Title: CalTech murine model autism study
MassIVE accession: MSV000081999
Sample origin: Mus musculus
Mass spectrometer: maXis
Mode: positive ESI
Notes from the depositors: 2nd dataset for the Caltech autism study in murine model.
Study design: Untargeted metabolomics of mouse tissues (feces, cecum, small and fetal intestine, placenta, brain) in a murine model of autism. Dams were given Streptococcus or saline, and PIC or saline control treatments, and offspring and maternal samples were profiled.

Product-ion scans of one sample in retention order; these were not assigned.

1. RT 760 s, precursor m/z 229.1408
80.948: 31, 118.969: 38,
119.972: 100, 129.971: 22,
131.070: 32, 132.078: 20,
137.988: 19, 146.069: 28,
148.081: 82, 150.063: 41,
163.000: 26, 163.965: 124,
164.972: 20, 171.082: 31,
173.096: 26, 181.976: 20,
182.979: 22, 186.983: 27,
187.116: 27, 187.969: 32,
188.982: 87, 189.117: 65,
193.126: 33, 211.126: 31,
212.123: 27, 213.119: 27,
229.140: 999

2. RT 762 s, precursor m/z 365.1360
102.126: 52, 134.977: 52,
168.055: 83, 177.980: 60,
184.885: 83, 226.955: 138,
291.158: 69, 311.943: 58,
322.051: 49, 324.007: 86,
363.299: 78, 365.135: 999

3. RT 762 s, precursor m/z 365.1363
101.072: 62, 123.021: 84,
163.996: 72, 239.096: 84,
300.835: 47, 305.091: 69,
318.162: 57, 324.209: 62,
348.994: 32, 357.929: 30,
363.143: 82, 363.176: 134,
363.214: 72, 363.255: 45,
365.136: 999

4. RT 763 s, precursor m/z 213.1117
129.051: 113, 130.084: 144,
170.189: 101, 171.103: 98,
189.000: 140, 196.092: 195,
213.113: 999

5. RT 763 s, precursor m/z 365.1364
112.042: 66, 128.044: 112,
158.965: 75, 160.049: 41,
181.078: 56, 276.225: 62,
300.147: 75, 303.156: 69,
351.278: 50, 363.098: 69,
365.136: 999

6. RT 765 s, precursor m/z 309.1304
89.058: 47, 125.975: 69,
130.051: 75, 174.988: 81,
185.011: 53, 197.048: 47,
239.120: 72, 245.062: 56,
265.022: 87, 282.043: 137,
290.287: 72, 292.291: 94,
307.153: 106, 307.218: 44,
307.312: 56, 309.135: 999

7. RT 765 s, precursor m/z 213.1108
85.103: 83, 99.091: 51,
117.950: 68, 130.082: 95,
155.093: 80, 169.078: 107,
173.084: 54, 199.095: 95,
199.128: 77, 213.113: 999

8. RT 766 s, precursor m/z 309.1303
145.078: 59, 167.104: 51,
174.987: 57, 187.098: 48,
211.025: 48, 230.986: 43,
240.963: 38, 251.100: 100,
256.078: 145, 258.918: 70,
271.087: 73, 292.083: 59,
307.149: 51, 309.132: 999

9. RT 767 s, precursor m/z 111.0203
84.947: 215, 88.009: 669,
97.009: 999, 98.011: 570,
100.015: 173, 106.016: 454,
107.015: 231, 109.019: 933

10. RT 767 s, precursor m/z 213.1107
111.094: 99, 119.066: 105,
130.087: 144, 141.135: 96,
167.040: 69, 170.092: 39,
170.190: 87, 171.196: 75,
180.053: 144, 198.094: 78,
213.111: 999

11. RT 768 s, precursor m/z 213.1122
113.953: 87, 149.135: 96,
153.105: 72, 173.090: 62,
195.140: 47, 213.111: 999

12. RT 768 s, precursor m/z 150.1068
92.049: 135, 109.085: 55,
110.082: 101, 123.064: 105,
132.099: 89, 136.097: 55,
150.108: 999

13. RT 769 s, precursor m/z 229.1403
134.956: 20, 142.973: 22,
144.990: 29, 145.930: 30,
145.956: 20, 149.071: 24,
163.965: 54, 164.970: 34,
165.968: 52, 168.070: 30,
181.973: 32, 184.886: 28,
186.982: 71, 187.126: 20,
189.080: 28, 189.120: 43,
211.117: 28, 229.139: 999

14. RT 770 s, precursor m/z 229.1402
119.974: 78, 120.045: 26,
129.973: 26, 137.984: 23,
144.002: 44, 145.956: 33,
148.082: 36, 163.000: 26,
163.963: 139, 172.088: 26,
175.060: 30, 184.893: 58,
186.898: 62, 186.975: 33,
186.990: 36, 189.134: 17,
190.102: 34, 202.128: 32,
211.121: 29, 213.113: 28,
229.140: 999

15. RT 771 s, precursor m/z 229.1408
118.968: 31, 119.975: 28,
123.111: 37, 124.087: 34,
131.056: 23, 132.983: 22,
140.995: 31, 141.982: 23,
143.999: 34, 145.953: 115,
147.955: 30, 149.073: 30,
150.064: 26, 159.055: 30,
163.963: 185, 169.032: 19,
173.071: 27, 186.978: 25,
188.051: 15, 188.120: 83,
188.980: 34, 189.114: 25,
204.992: 32, 211.123: 25,
212.119: 26, 213.860: 17,
214.103: 30, 229.140: 999

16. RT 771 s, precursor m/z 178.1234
91.053: 77, 119.051: 583,
137.043: 47, 137.072: 102,
162.087: 87, 178.123: 999

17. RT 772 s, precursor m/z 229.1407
77.932: 45, 117.955: 21,
118.969: 36, 119.978: 55,
124.085: 45, 141.982: 25,
142.992: 24, 145.958: 18,
148.089: 31, 150.069: 36,
163.965: 107, 164.966: 36,
181.971: 51, 186.982: 71,
187.980: 55, 188.981: 40,
190.097: 74, 214.096: 43,
229.142: 999

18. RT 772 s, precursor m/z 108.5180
98.096: 999, 98.948: 687

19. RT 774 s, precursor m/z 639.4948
101.070: 94, 151.109: 13,
195.046: 15, 197.077: 13,
258.199: 19, 278.108: 10,
279.106: 16, 282.278: 12,
283.242: 11, 296.333: 17,
299.303: 19, 300.315: 11,
303.239: 14, 311.295: 10,
337.277: 18, 339.260: 14,
359.201: 11, 359.259: 27,
487.321: 18, 537.463: 14,
603.466: 12, 636.114: 12,
636.387: 17, 636.711: 16,
637.530: 17, 639.496: 999

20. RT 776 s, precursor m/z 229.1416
116.957: 23, 117.948: 31,
119.979: 79, 133.077: 16,
135.958: 25, 149.070: 52,
153.047: 34, 153.139: 29,
163.965: 115, 169.075: 20,
180.851: 19, 182.977: 23,
186.976: 58, 190.098: 30,
204.996: 41, 229.141: 999

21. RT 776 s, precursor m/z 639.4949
101.071: 134, 133.103: 16,
184.120: 17, 223.062: 17,
283.286: 20, 303.224: 14,
337.268: 20, 338.274: 26,
343.321: 19, 359.252: 19,
506.559: 16, 537.527: 26,
577.937: 13, 618.134: 15,
627.108: 14, 635.425: 20,
636.152: 21, 636.355: 14,
636.451: 17, 636.649: 23,
636.693: 20, 637.141: 20,
637.342: 15, 637.520: 23,
637.618: 19, 637.702: 22,
637.769: 16, 639.494: 999

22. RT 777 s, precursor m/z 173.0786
124.064: 42, 130.060: 95,
147.052: 38, 173.079: 999

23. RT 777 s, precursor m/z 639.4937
75.025: 30, 101.070: 185,
171.012: 22, 194.156: 41,
229.001: 23, 230.005: 25,
282.271: 24, 284.263: 33,
335.268: 28, 337.270: 23,
357.263: 24, 436.491: 28,
467.317: 25, 486.478: 25,
506.311: 30, 546.372: 28,
575.047: 28, 576.102: 24,
603.495: 23, 619.459: 34,
620.116: 22, 621.657: 29,
625.543: 22, 637.364: 40,
637.445: 28, 637.479: 45,
637.543: 57, 639.494: 999

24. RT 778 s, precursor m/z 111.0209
83.996: 250, 84.080: 344,
88.004: 570, 97.009: 796,
98.008: 234, 100.015: 273,
106.016: 999, 107.014: 265,
109.022: 312

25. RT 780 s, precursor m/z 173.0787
85.075: 36, 113.064: 24,
130.060: 65, 145.076: 29,
173.078: 999

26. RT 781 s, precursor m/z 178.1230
112.865: 75, 119.047: 390,
121.063: 100, 136.088: 170,
138.093: 110, 161.078: 85,
171.955: 160, 178.126: 999

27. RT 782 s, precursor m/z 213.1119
85.055: 85, 130.088: 182,
171.074: 103, 187.095: 36,
213.110: 999

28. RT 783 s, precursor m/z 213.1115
83.084: 67, 130.064: 60,
130.086: 102, 145.042: 45,
173.028: 62, 183.123: 62,
196.095: 40, 197.113: 50,
198.111: 45, 213.111: 999

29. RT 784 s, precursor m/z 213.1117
119.061: 51, 126.017: 58,
126.065: 49, 130.086: 141,
145.102: 49, 156.143: 53,
172.110: 27, 191.019: 27,
200.104: 41, 213.113: 999

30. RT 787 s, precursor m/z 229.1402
90.967: 17, 118.969: 16,
119.976: 21, 121.970: 13,
140.982: 19, 145.939: 9,
145.956: 21, 146.958: 20,
147.954: 21, 148.036: 21,
158.963: 19, 159.968: 17,
160.963: 21, 161.097: 17,
163.963: 28, 170.076: 17,
181.974: 11, 184.018: 21,
186.979: 105, 188.909: 19,
211.127: 25, 219.086: 15,
229.141: 999

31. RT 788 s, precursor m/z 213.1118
92.985: 119, 132.055: 89,
143.057: 77, 151.091: 50,
167.061: 122, 174.062: 62,
182.087: 65, 190.997: 74,
197.097: 71, 199.076: 53,
213.114: 999

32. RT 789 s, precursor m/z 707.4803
181.083: 34, 184.074: 497,
185.075: 92, 217.081: 36,
233.002: 40, 252.971: 37,
287.006: 35, 329.724: 36,
499.879: 43, 503.579: 45,
563.558: 35, 567.697: 38,
599.749: 47, 639.410: 43,
639.493: 999, 640.495: 404,
641.501: 71, 648.449: 38,
664.285: 36, 697.139: 40,
704.033: 45, 704.079: 39,
704.526: 77, 704.576: 80,
705.465: 37, 705.588: 98,
705.800: 57, 707.484: 132

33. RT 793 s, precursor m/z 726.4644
361.274: 13, 685.436: 999,
686.439: 426, 687.443: 100,
688.447: 16, 703.449: 13,
724.528: 10

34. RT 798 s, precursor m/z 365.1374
90.977: 361, 149.013: 80,
158.963: 164, 163.002: 101,
189.091: 84, 226.951: 109,
243.104: 118, 252.874: 88,
263.130: 109, 317.920: 176,
318.872: 105, 322.256: 84,
363.075: 92, 363.175: 281,
363.210: 139, 365.133: 999

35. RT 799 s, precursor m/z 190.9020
104.006: 999, 107.957: 325,
122.012: 500, 122.084: 749,
125.067: 675, 133.067: 699,
149.078: 675, 149.944: 900,
151.109: 400, 152.076: 724,
165.114: 350, 167.941: 575,
186.977: 724

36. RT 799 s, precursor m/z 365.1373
138.119: 108, 158.967: 73,
195.077: 121, 212.079: 121,
226.952: 82, 239.230: 77,
291.124: 138, 293.053: 121,
297.124: 108, 318.151: 103,
363.202: 151, 363.284: 134,
365.141: 999

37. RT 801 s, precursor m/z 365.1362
89.056: 100, 90.977: 78,
101.073: 111, 158.963: 96,
226.951: 185, 269.853: 89,
293.130: 44, 300.866: 92,
302.878: 41, 305.149: 41,
322.150: 81, 337.107: 70,
350.288: 67, 363.174: 148,
365.137: 999

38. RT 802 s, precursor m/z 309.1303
95.013: 77, 162.995: 74,
172.972: 94, 181.042: 74,
184.885: 74, 188.023: 81,
188.975: 71, 197.122: 87,
208.114: 84, 236.130: 57,
240.112: 71, 244.988: 57,
278.911: 40, 279.026: 94,
280.199: 64, 307.156: 114,
307.225: 81, 309.133: 999

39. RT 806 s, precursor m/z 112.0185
79.996: 237, 88.999: 186,
89.076: 271, 97.012: 931,
98.009: 254, 99.006: 254,
100.013: 364, 100.946: 246,
102.956: 135, 105.988: 110,
106.015: 999, 107.014: 262,
110.015: 322

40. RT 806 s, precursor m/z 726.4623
164.007: 15, 337.275: 16,
361.274: 28, 364.268: 15,
542.493: 13, 585.528: 18,
663.451: 10, 685.334: 17,
685.436: 999, 686.439: 462,
687.442: 101, 688.381: 10,
688.446: 22, 723.515: 11,
724.526: 25, 726.469: 10

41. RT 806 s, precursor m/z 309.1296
83.088: 46, 85.031: 63,
90.980: 80, 101.054: 53,
101.071: 80, 137.056: 34,
163.002: 34, 167.033: 53,
190.018: 44, 230.200: 27,
261.059: 27, 261.207: 46,
263.152: 41, 267.062: 56,
268.963: 29, 307.131: 46,
309.129: 999

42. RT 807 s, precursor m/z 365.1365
147.075: 95, 158.963: 163,
161.021: 110, 162.995: 57,
189.084: 122, 198.087: 118,
200.076: 87, 226.948: 239,
240.241: 118, 261.129: 125,
277.976: 65, 351.272: 125,
362.780: 57, 363.182: 160,
365.132: 999

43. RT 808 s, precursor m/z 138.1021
79.050: 83, 86.063: 38,
89.977: 97, 97.075: 73,
119.957: 76, 138.102: 999

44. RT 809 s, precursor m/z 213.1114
85.051: 46, 130.087: 63,
139.116: 48, 145.039: 73,
146.086: 73, 172.087: 53,
173.088: 48, 198.114: 51,
213.111: 999

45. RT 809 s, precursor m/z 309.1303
137.054: 92, 172.977: 101,
174.950: 69, 184.893: 96,
197.037: 64, 199.003: 101,
214.985: 92, 222.970: 78,
256.079: 105, 274.097: 96,
275.116: 115, 278.188: 73,
302.904: 115, 305.277: 60,
306.967: 69, 307.141: 69,
307.194: 284, 307.355: 50,
309.130: 999

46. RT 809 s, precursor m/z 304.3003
87.979: 47, 136.956: 38,
172.996: 58, 190.018: 49,
203.121: 40, 212.118: 58,
212.235: 43, 216.967: 47,
218.898: 45, 246.099: 34,
247.095: 49, 259.080: 36,
261.901: 56, 263.145: 27,
279.896: 34, 280.047: 36,
290.747: 52, 295.312: 43,
301.908: 72, 302.176: 52,
304.297: 999

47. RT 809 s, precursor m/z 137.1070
79.023: 108, 118.972: 75,
121.094: 83, 123.102: 104,
137.105: 999

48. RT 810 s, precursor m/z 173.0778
86.097: 60, 113.071: 46,
116.053: 41, 130.062: 122,
140.978: 83, 155.066: 44,
173.078: 999

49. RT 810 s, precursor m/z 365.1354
123.042: 56, 158.965: 215,
169.106: 78, 226.939: 37,
242.146: 47, 267.141: 59,
317.311: 44, 363.159: 96,
363.235: 159, 365.136: 999

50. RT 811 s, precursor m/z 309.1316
81.032: 48, 171.015: 72,
172.097: 72, 173.987: 60,
182.020: 66, 193.032: 66,
215.131: 75, 226.947: 57,
242.894: 66, 250.200: 81,
253.133: 42, 267.152: 48,
275.153: 75, 293.136: 69,
307.104: 114, 307.147: 129,
309.132: 999

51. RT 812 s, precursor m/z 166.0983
81.069: 77, 83.061: 77,
107.047: 55, 121.972: 66,
123.086: 140, 124.086: 453,
125.073: 102, 137.113: 99,
149.085: 85, 166.098: 999
